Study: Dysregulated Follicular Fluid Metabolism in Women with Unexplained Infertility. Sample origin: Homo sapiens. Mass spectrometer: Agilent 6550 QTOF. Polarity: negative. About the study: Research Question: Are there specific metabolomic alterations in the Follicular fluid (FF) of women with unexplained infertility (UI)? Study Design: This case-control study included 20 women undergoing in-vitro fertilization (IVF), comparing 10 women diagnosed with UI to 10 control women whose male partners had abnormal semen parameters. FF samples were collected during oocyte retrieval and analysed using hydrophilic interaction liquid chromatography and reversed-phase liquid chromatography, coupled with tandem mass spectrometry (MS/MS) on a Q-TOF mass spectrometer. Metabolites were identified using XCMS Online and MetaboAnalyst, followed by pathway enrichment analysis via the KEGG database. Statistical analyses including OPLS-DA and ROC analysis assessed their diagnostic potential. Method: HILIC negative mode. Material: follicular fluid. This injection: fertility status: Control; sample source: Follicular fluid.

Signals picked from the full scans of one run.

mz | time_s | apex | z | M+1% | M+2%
137.0255 | 615 | 4.1e2 | - | - | -
253.8268 | 615 | 3.7e2 | - | - | -
318.9939 | 615 | 3.1e2 | - | - | -
132.9942 | 616 | 6.8e2 | - | - | -
232.9859 | 616 | 6.1e2 | - | - | -
296.9926 | 616 | 3.8e2 | - | - | -
356.9934 | 616 | 3.7e2 | - | - | -
198.9968 | 617 | 6.5e2 | - | - | -
285.0012 | 617 | 5.0e2 | - | - | -
286.9924 | 617 | 4.9e2 | - | - | -
186.8729 | 617 | 3.3e2 | - | - | -
323.0117 | 618 | 6.8e2 | - | - | -
300.9896 | 618 | 5.4e2 | - | - | -
321.0103 | 618 | 5.2e2 | - | - | -
326.9891 | 618 | 4.6e2 | - | - | -
188.9983 | 618 | 3.8e2 | - | - | -
179.8399 | 619 | 7.1e2 | - | - | -
654.2739 | 619 | 6.3e2 | - | - | -
208.9943 | 619 | 5.5e2 | - | - | -
138.8590 | 619 | 4.6e2 | - | - | -
176.0433 | 619 | 4.3e2 | - | - | -
289.0051 | 619 | 4.3e2 | - | - | -
234.9888 | 619 | 4.1e2 | - | - | -
326.0316 | 619 | 4.0e2 | - | - | -
216.9897 | 622 | 7.7e2 | - | - | -
228.9901 | 622 | 6.8e2 | - | - | -
226.9937 | 622 | 6.7e2 | - | - | -
164.9981 | 622 | 4.4e2 | - | - | -
210.9789 | 622 | 3.1e2 | - | - | -
207.0055 | 623 | 7.0e2 | - | - | -
247.0003 | 623 | 6.3e2 | - | - | -
171.0143 | 623 | 5.1e2 | - | - | -
198.9587 | 623 | 3.9e2 | - | - | -
210.9990 | 624 | 3.7e2 | - | - | -
152.9976 | 624 | 3.2e2 | - | - | -
145.0609 | 625 | 8.9e2 | - | - | -
294.9865 | 625 | 6.3e2 | - | - | -
140.9954 | 625 | 6.1e2 | - | - | -
280.9832 | 625 | 5.8e2 | - | - | -
218.9911 | 625 | 5.7e2 | - | - | -
217.8492 | 625 | 5.6e2 | - | - | -
129.0167 | 625 | 5.5e2 | - | - | -
316.9982 | 625 | 4.3e2 | - | - | -
252.9902 | 626 | 7.1e2 | - | - | -
113.0237 | 626 | 5.7e2 | - | - | -
274.9918 | 626 | 5.2e2 | - | - | -
176.0124 | 626 | 3.6e2 | - | - | -
190.9988 | 627 | 7.7e2 | - | - | -
391.0034 | 627 | 5.0e2 | - | - | -
266.9863 | 627 | 4.8e2 | - | - | -
158.9816 | 627 | 3.4e2 | - | - | -
292.9842 | 627 | 3.0e2 | - | - | -
244.9829 | 628 | 9.0e2 | - | - | -
177.0193 | 628 | 4.6e2 | - | - | -
351.0080 | 628 | 4.0e2 | - | - | -
135.8950 | 628 | 3.5e2 | - | - | -
178.9934 | 629 | 6.9e2 | - | - | -
321.0189 | 629 | 5.1e2 | - | - | -
266.1027 | 629 | 4.7e2 | - | - | -
344.9989 | 630 | 5.5e2 | - | - | -
264.1073 | 630 | 5.2e2 | - | - | -
178.8237 | 630 | 5.1e2 | - | - | -
109.0284 | 630 | 4.9e2 | - | - | -
194.0468 | 630 | 4.0e2 | - | - | -
183.0308 | 630 | 3.7e2 | - | - | -
262.9947 | 631 | 8.0e2 | - | - | -
300.9931 | 631 | 5.0e2 | - | - | -
151.0023 | 631 | 4.0e2 | - | - | -
146.0248 | 634 | 5.4e2 | - | - | -
285.0391 | 634 | 5.2e2 | - | - | -
286.9909 | 634 | 4.6e2 | - | - | -
255.0285 | 635 | 2.8e2 | - | - | -
226.9949 | 636 | 9.4e2 | - | - | -
282.9988 | 636 | 6.8e2 | - | - | -
260.9958 | 636 | 5.7e2 | - | - | -
222.9988 | 636 | 5.6e2 | - | - | -
335.0377 | 636 | 5.2e2 | - | - | -
344.9951 | 636 | 5.0e2 | - | - | -
244.9850 | 637 | 8.6e2 | - | - | -
232.9857 | 637 | 7.7e2 | - | - | -
249.0381 | 637 | 7.5e2 | - | - | -
248.9728 | 637 | 6.0e2 | - | - | -
325.1849 | 637 | 4.3e2 | - | - | -
326.0260 | 637 | 3.9e2 | - | - | -
209.0020 | 638 | 6.5e2 | - | - | -
214.9942 | 638 | 6.3e2 | - | - | -
273.0164 | 638 | 5.3e2 | - | - | -
321.0219 | 638 | 5.0e2 | - | - | -
132.9962 | 639 | 8.4e2 | - | - | -
188.9957 | 639 | 6.1e2 | - | - | -
176.9977 | 639 | 5.5e2 | - | - | -
128.9974 | 639 | 5.2e2 | - | - | -
373.0798 | 639 | 3.6e2 | - | - | -
179.8397 | 640 | 6.2e2 | - | - | -
128.0100 | 640 | 4.7e2 | - | - | -
291.0075 | 641 | 9.9e2 | - | - | -
152.9962 | 641 | 5.6e2 | - | - | -
232.9828 | 641 | 5.4e2 | - | - | -
138.8595 | 641 | 4.2e2 | - | - | -
277.8224 | 641 | 3.0e2 | - | - | -
144.9938 | 642 | 6.5e2 | - | - | -
157.8618 | 642 | 4.4e2 | - | - | -
103.9204 | 642 | 3.1e2 | - | - | -
146.9873 | 643 | 8.6e2 | - | - | -
266.9890 | 643 | 7.4e2 | - | - | -
251.1291 | 643 | 6.7e2 | - | - | -
294.9928 | 646 | 5.8e2 | - | - | -
153.0190 | 646 | 5.5e2 | - | - | -
144.9889 | 646 | 5.2e2 | - | - | -
256.8196 | 646 | 4.7e2 | - | - | -
115.9204 | 646 | 4.0e2 | - | - | -
164.9979 | 646 | 3.9e2 | - | - | -
293.1769 | 646 | 3.8e2 | - | - | -
177.0400 | 646 | 3.3e2 | - | - | -
218.9875 | 647 | 7.5e2 | - | - | -
208.9873 | 647 | 6.6e2 | - | - | -
113.0227 | 647 | 5.7e2 | - | - | -
314.9998 | 647 | 5.5e2 | - | - | -
165.8366 | 647 | 4.0e2 | - | - | -
294.9877 | 648 | 6.2e2 | - | - | -
200.9969 | 648 | 4.4e2 | - | - | -
165.0187 | 648 | 4.0e2 | - | - | -
298.9960 | 649 | 5.1e2 | - | - | -
515.1315 | 649 | 3.8e2 | - | - | -
262.9913 | 650 | 6.4e2 | - | - | -
233.0041 | 650 | 5.4e2 | - | - | -
298.9898 | 650 | 4.2e2 | - | - | -
285.0398 | 650 | 4.0e2 | - | - | -
387.0216 | 650 | 2.6e2 | - | - | -
194.9868 | 651 | 8.5e2 | - | - | -
212.9974 | 651 | 7.1e2 | - | - | -
198.9998 | 651 | 6.9e2 | - | - | -
311.1647 | 651 | 6.2e2 | - | - | -
336.9955 | 651 | 5.0e2 | - | - | -
221.1200 | 651 | 4.4e2 | - | - | -
399.0087 | 651 | 3.4e2 | - | - | -
282.0415 | 651 | 2.8e2 | - | - | -
196.9857 | 652 | 7.1e2 | - | - | -
198.9541 | 652 | 4.9e2 | - | - | -
272.9914 | 652 | 4.7e2 | - | - | -
256.8228 | 653 | 7.1e2 | - | - | -
178.9924 | 654 | 9.1e2 | - | - | -
264.9913 | 654 | 7.5e2 | - | - | -
323.0084 | 654 | 7.5e2 | - | - | -
194.9056 | 654 | 6.1e2 | - | - | -
152.9931 | 654 | 6.1e2 | - | - | -
183.0294 | 654 | 4.6e2 | - | - | -
371.9042 | 654 | 2.4e2 | - | - | -
257.0011 | 657 | 7.5e2 | - | - | -
286.9927 | 657 | 5.5e2 | - | - | -
128.0101 | 657 | 4.9e2 | - | - | -
194.0812 | 657 | 4.2e2 | - | - | -
126.9039 | 657 | 3.9e2 | - | - | -
167.8349 | 658 | 9.0e2 | - | - | -
258.9214 | 658 | 8.7e2 | - | - | -
249.0385 | 658 | 8.2e2 | - | - | -
294.9822 | 658 | 7.6e2 | - | - | -
249.0612 | 658 | 7.4e2 | - | - | -
317.0062 | 658 | 6.4e2 | - | - | -
234.9918 | 658 | 5.7e2 | - | - | -
260.9919 | 658 | 5.2e2 | - | - | -
176.0401 | 658 | 4.5e2 | - | - | -
128.0347 | 658 | 4.0e2 | - | - | -
306.9986 | 659 | 7.7e2 | - | - | -
116.9267 | 659 | 7.5e2 | - | - | -
326.9883 | 659 | 6.6e2 | - | - | -
140.9954 | 659 | 6.5e2 | - | - | -
164.9956 | 659 | 5.2e2 | - | - | -
336.9894 | 659 | 4.8e2 | - | - | -
157.8624 | 660 | 5.2e2 | - | - | -
176.0133 | 660 | 3.8e2 | - | - | -
373.0120 | 661 | 7.3e2 | - | - | -
315.0148 | 661 | 5.7e2 | - | - | -
250.9973 | 661 | 5.6e2 | - | - | -
644.2457 | 661 | 5.4e2 | - | - | -
261.8123 | 661 | 4.9e2 | - | - | -
190.0146 | 661 | 4.2e2 | - | - | -
263.8501 | 661 | 3.0e2 | - | - | -
210.9765 | 662 | 8.1e2 | - | - | -
245.0930 | 662 | 7.6e2 | - | - | -
154.8692 | 662 | 3.4e2 | - | - | -
300.9943 | 663 | 8.3e2 | - | - | -
222.9971 | 663 | 6.3e2 | - | - | -
292.9835 | 663 | 5.2e2 | - | - | -
318.9985 | 664 | 7.9e2 | - | - | -
171.0185 | 664 | 6.1e2 | - | - | -
210.9980 | 664 | 5.6e2 | - | - | -
254.0458 | 664 | 4.7e2 | - | - | -
238.9939 | 665 | 6.9e2 | - | - | -
379.0045 | 665 | 3.5e2 | - | - | -
132.9912 | 666 | 7.4e2 | - | - | -
385.0131 | 666 | 3.5e2 | - | - | -
116.9281 | 669 | 6.5e2 | - | - | -
270.9816 | 669 | 5.4e2 | - | - | -
349.0030 | 669 | 4.3e2 | - | - | -
401.0000 | 669 | 3.9e2 | - | - | -
397.0299 | 669 | 3.5e2 | - | - | -
281.0032 | 670 | 1.0e3 | - | - | -
128.9975 | 670 | 9.8e2 | - | - | -
174.0395 | 670 | 8.5e2 | - | - | -
212.9975 | 670 | 6.6e2 | - | - | -
128.0113 | 670 | 6.0e2 | - | - | -
355.0201 | 670 | 5.7e2 | - | - | -
198.9985 | 671 | 9.8e2 | - | - | -
206.9925 | 671 | 7.3e2 | - | - | -
336.9984 | 671 | 6.6e2 | - | - | -
273.0153 | 671 | 5.8e2 | - | - | -
197.0035 | 672 | 6.8e2 | - | - | -
339.0041 | 672 | 6.3e2 | - | - | -
258.8184 | 672 | 6.0e2 | - | - | -
253.8266 | 672 | 5.2e2 | - | - | -
262.9932 | 674 | 9.6e2 | - | - | -
240.9881 | 674 | 6.8e2 | - | - | -
335.0422 | 674 | 6.0e2 | - | - | -
311.2220 | 674 | 4.4e2 | - | - | -
401.0043 | 674 | 4.1e2 | - | - | -
515.1385 | 675 | 8.4e2 | - | - | -
182.9885 | 675 | 8.2e2 | - | - | -
294.9844 | 675 | 7.4e2 | - | - | -
276.9342 | 675 | 3.4e2 | - | - | -
208.9881 | 676 | 9.8e2 | - | - | -
133.0131 | 676 | 9.7e2 | - | - | -
232.9854 | 676 | 9.1e2 | - | - | -
345.0885 | 676 | 7.0e2 | - | - | -
283.2639 | 676 | 5.9e2 | - | - | -
152.9968 | 677 | 8.1e2 | - | - | -
283.0018 | 677 | 7.3e2 | - | - | -
167.0204 | 677 | 4.5e2 | - | - | -
104.9951 | 677 | 4.1e2 | - | - | -
218.9875 | 678 | 7.0e2 | - | - | -
463.0884 | 678 | 6.1e2 | - | - | -
245.0922 | 678 | 5.4e2 | - | - | -
314.9909 | 678 | 5.3e2 | - | - | -
217.8490 | 681 | 5.7e2 | - | - | -
137.0232 | 681 | 5.2e2 | - | - | -
222.8415 | 681 | 4.4e2 | - | - | -
219.0030 | 682 | 8.3e2 | - | - | -
369.0008 | 682 | 5.9e2 | - | - | -
200.9987 | 682 | 5.4e2 | - | - | -
129.0548 | 682 | 5.3e2 | - | - | -
214.9951 | 683 | 9.3e2 | - | - | -
185.1162 | 683 | 7.5e2 | - | - | -
128.9974 | 684 | 1.0e3 | - | - | -
298.9958 | 684 | 7.7e2 | - | - | -
260.0209 | 684 | 6.6e2 | - | - | -
317.0012 | 684 | 5.8e2 | - | - | -
383.0106 | 684 | 5.4e2 | - | - | -
365.0070 | 684 | 4.6e2 | - | - | -
257.9252 | 684 | 4.0e2 | - | - | -
431.0981 | 684 | 3.0e2 | - | - | -
202.9939 | 685 | 9.6e2 | - | - | -
222.9958 | 685 | 8.2e2 | - | - | -
344.9990 | 685 | 6.7e2 | - | - | -
185.0023 | 685 | 4.7e2 | - | - | -
122.0253 | 685 | 3.1e2 | - | - | -
300.9976 | 686 | 9.3e2 | - | - | -
284.9982 | 686 | 8.9e2 | - | - | -
255.2309 | 686 | 7.0e2 | - | - | -
170.0165 | 686 | 4.2e2 | - | - | -
293.1764 | 687 | 7.1e2 | - | - | -
138.8586 | 687 | 4.7e2 | - | - | -
186.8723 | 687 | 4.7e2 | - | - | -
330.9980 | 688 | 7.0e2 | - | - | -
296.9968 | 688 | 6.3e2 | - | - | -
213.0170 | 688 | 6.3e2 | - | - | -
241.0118 | 688 | 5.4e2 | - | - | -
413.0092 | 688 | 3.1e2 | - | - | -
201.8329 | 688 | 2.9e2 | - | - | -
140.9953 | 689 | 8.3e2 | - | - | -
267.0719 | 689 | 7.4e2 | - | - | -
294.9948 | 689 | 5.9e2 | - | - | -
312.9870 | 689 | 4.9e2 | - | - | -
256.8187 | 689 | 4.4e2 | - | - | -
373.9035 | 689 | 3.5e2 | - | - | -
256.8229 | 693 | 5.8e2 | - | - | -
220.8142 | 693 | 3.0e2 | - | - | -
256.9970 | 694 | 8.3e2 | - | - | -
207.0047 | 694 | 7.9e2 | - | - | -
289.0033 | 694 | 7.8e2 | - | - | -
174.9528 | 694 | 7.4e2 | - | - | -
371.0142 | 694 | 7.2e2 | - | - | -
339.0016 | 694 | 5.5e2 | - | - | -
381.0183 | 694 | 4.1e2 | - | - | -
211.0003 | 695 | 8.3e2 | - | - | -
203.7989 | 695 | 8.1e2 | - | - | -
171.0184 | 695 | 7.3e2 | - | - | -
209.0821 | 695 | 6.8e2 | - | - | -
217.8498 | 695 | 6.7e2 | - | - | -
194.9054 | 695 | 5.9e2 | - | - | -
176.0427 | 695 | 5.6e2 | - | - | -
254.0463 | 695 | 5.2e2 | - | - | -
371.0994 | 695 | 5.2e2 | - | - | -
285.0389 | 696 | 8.8e2 | - | - | -
304.9918 | 696 | 7.7e2 | - | - | -
336.9957 | 696 | 7.7e2 | - | - | -
333.0079 | 696 | 7.3e2 | - | - | -
335.0350 | 696 | 5.1e2 | - | - | -
463.0880 | 696 | 4.6e2 | - | - | -
308.0961 | 696 | 4.3e2 | - | - | -
264.9925 | 697 | 9.8e2 | - | - | -
159.0282 | 697 | 5.8e2 | - | - | -
165.0541 | 697 | 4.9e2 | - | - | -
610.0581 | 697 | 3.7e2 | - | - | -
351.0018 | 698 | 7.8e2 | - | - | -
326.0251 | 698 | 6.8e2 | - | - | -
139.0041 | 698 | 5.2e2 | - | - | -
134.9908 | 698 | 4.1e2 | - | - | -
266.1056 | 698 | 2.8e2 | - | - | -
262.9911 | 699 | 9.8e2 | - | - | -
315.0088 | 699 | 6.7e2 | - | - | -
174.0359 | 699 | 4.6e2 | - | - | -
183.0297 | 699 | 4.5e2 | - | - | -
293.0060 | 699 | 4.1e2 | - | - | -
200.9952 | 699 | 4.0e2 | - | - | -
347.0889 | 699 | 3.6e2 | - | - | -
190.0149 | 700 | 8.4e2 | - | - | -
371.0951 | 700 | 8.0e2 | - | - | -
401.0076 | 700 | 5.8e2 | - | - | -
380.9957 | 700 | 5.0e2 | - | - | -
176.0100 | 700 | 4.6e2 | - | - | -
330.9219 | 700 | 2.8e2 | - | - | -
255.2316 | 701 | 1.0e3 | - | - | -
297.0002 | 701 | 7.6e2 | - | - | -
588.3301 | 701 | 6.5e2 | - | - | -
292.9844 | 701 | 6.2e2 | - | - | -
365.0256 | 701 | 5.4e2 | - | - | -
361.0085 | 701 | 5.2e2 | - | - | -
183.0321 | 701 | 4.7e2 | - | - | -
395.0150 | 701 | 3.6e2 | - | - | -
408.9930 | 701 | 3.0e2 | - | - | -
645.2401 | 702 | 6.3e2 | - | - | -
115.0390 | 702 | 3.5e2 | - | - | -
252.9919 | 705 | 8.9e2 | - | - | -
174.9555 | 705 | 7.8e2 | - | - | -
357.0047 | 705 | 5.6e2 | - | - | -
149.0054 | 705 | 2.8e2 | - | - | -
333.0025 | 706 | 8.4e2 | - | - | -
644.2455 | 706 | 6.0e2 | - | - | -
261.0889 | 706 | 5.5e2 | - | - | -
374.0815 | 706 | 3.8e2 | - | - | -
331.0030 | 707 | 7.1e2 | - | - | -
145.0083 | 707 | 6.0e2 | - | - | -
274.0508 | 707 | 5.9e2 | - | - | -
187.1333 | 707 | 4.9e2 | - | - | -
371.9065 | 707 | 3.9e2 | - | - | -
187.9410 | 707 | 2.7e2 | - | - | -
223.0007 | 708 | 9.4e2 | - | - | -
319.0003 | 708 | 8.9e2 | - | - | -
280.9833 | 708 | 8.8e2 | - | - | -
210.9773 | 708 | 7.5e2 | - | - | -
292.9872 | 708 | 6.8e2 | - | - | -
329.0023 | 708 | 5.5e2 | - | - | -
278.9890 | 708 | 5.1e2 | - | - | -
254.0439 | 708 | 4.5e2 | - | - | -
222.8366 | 708 | 3.6e2 | - | - | -
447.0562 | 709 | 7.9e2 | - | - | -
174.0411 | 709 | 5.0e2 | - | - | -
201.8328 | 709 | 3.3e2 | - | - | -
171.0187 | 710 | 6.8e2 | - | - | -
337.0002 | 710 | 6.7e2 | - | - | -
293.1762 | 710 | 6.5e2 | - | - | -
233.0671 | 710 | 4.4e2 | - | - | -
554.3015 | 710 | 4.1e2 | - | - | -
262.9987 | 711 | 7.7e2 | - | - | -
353.0010 | 711 | 5.9e2 | - | - | -
189.9910 | 711 | 5.1e2 | - | - | -
363.0006 | 711 | 4.5e2 | - | - | -
175.8273 | 711 | 4.2e2 | - | - | -
200.9977 | 712 | 7.2e2 | - | - | -
238.0498 | 712 | 4.3e2 | - | - | -
358.9964 | 713 | 9.8e2 | - | - | -
219.0042 | 713 | 8.7e2 | - | - | -
229.0074 | 713 | 7.9e2 | - | - | -
373.0087 | 713 | 7.1e2 | - | - | -
344.9982 | 713 | 6.3e2 | - | - | -
137.0208 | 713 | 5.8e2 | - | - | -
257.0709 | 713 | 4.4e2 | - | - | -
132.8993 | 713 | 4.3e2 | - | - | -
205.9931 | 713 | 3.8e2 | - | - | -
504.3092 | 716 | 9.7e2 | - | - | -
347.2229 | 716 | 9.2e2 | - | - | -
367.0031 | 716 | 9.1e2 | - | - | -
137.0242 | 716 | 7.0e2 | - | - | -
399.0135 | 716 | 4.6e2 | - | - | -
250.9987 | 717 | 8.4e2 | - | - | -
368.9966 | 717 | 7.0e2 | - | - | -
267.1422 | 717 | 4.8e2 | - | - | -
141.0201 | 717 | 4.3e2 | - | - | -
167.0204 | 717 | 3.9e2 | - | - | -
143.0249 | 717 | 3.9e2 | - | - | -
397.0142 | 717 | 3.7e2 | - | - | -
280.9936 | 719 | 8.2e2 | - | - | -
222.9970 | 719 | 7.6e2 | - | - | -
289.0009 | 719 | 7.5e2 | - | - | -
356.9983 | 719 | 7.1e2 | - | - | -
183.0050 | 719 | 5.4e2 | - | - | -
401.0035 | 719 | 5.3e2 | - | - | -
149.0018 | 719 | 4.9e2 | - | - | -
433.0693 | 719 | 4.4e2 | - | - | -
301.0493 | 720 | 9.0e2 | - | - | -
